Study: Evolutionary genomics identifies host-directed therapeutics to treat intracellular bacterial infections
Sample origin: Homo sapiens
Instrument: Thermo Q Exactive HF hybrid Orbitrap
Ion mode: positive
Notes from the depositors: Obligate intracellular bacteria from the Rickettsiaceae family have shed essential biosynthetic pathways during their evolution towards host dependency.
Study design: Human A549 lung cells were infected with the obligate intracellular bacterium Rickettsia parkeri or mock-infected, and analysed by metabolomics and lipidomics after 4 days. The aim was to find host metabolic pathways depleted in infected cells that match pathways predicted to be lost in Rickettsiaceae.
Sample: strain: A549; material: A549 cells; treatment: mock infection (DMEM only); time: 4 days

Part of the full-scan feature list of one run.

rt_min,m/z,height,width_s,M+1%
6.04,757.558,6.4e6,5,-
6.04,746.961,5.0e6,7,53
6.04,847.726,3.0e6,7,-
6.04,804.661,2.5e6,12,-
6.04,1504.104,2.2e6,6,-
6.04,846.638,2.2e6,2,-
6.04,803.625,2.2e6,9,-
6.04,1435.063,2.1e6,4,-
6.04,373.296,1.8e6,3,-
6.04,373.307,1.4e6,2,-
6.05,1478.093,5.1e6,5,89
6.05,746.264,3.5e6,4,-
6.05,1564.162,1.7e6,5,-
6.06,1531.223,1.9e6,9,-
6.06,1436.071,2.1e6,3,-
6.07,768.587,4.6e6,11,-
6.07,714.543,3.6e6,16,58
6.07,1502.162,2.7e6,3,81
6.07,1537.162,1.5e6,3,-
6.08,827.666,5.1e6,5,61
6.08,830.589,2.4e6,6,-
6.08,792.565,2.3e6,6,-
6.09,1547.228,7.8e6,9,-
6.09,1528.186,2.6e6,3,72
6.09,769.591,2.5e6,7,-
6.09,1549.178,2.5e6,6,-
6.10,782.569,5.8e6,4,53
6.10,820.584,3.1e6,6,61
6.10,706.537,2.3e6,2,37
6.10,719.577,1.8e6,10,-
6.10,773.000,2.6e6,6,-
6.10,354.285,2.5e6,8,-
6.11,540.535,3.6e6,3,-
6.11,780.584,3.2e6,10,-
6.11,776.579,2.2e6,4,-
6.11,831.593,1.2e6,2,-
6.12,676.527,5.3e6,5,54
6.12,830.675,3.3e6,5,45
6.12,772.235,2.8e6,3,100
6.12,1504.188,2.1e6,3,-
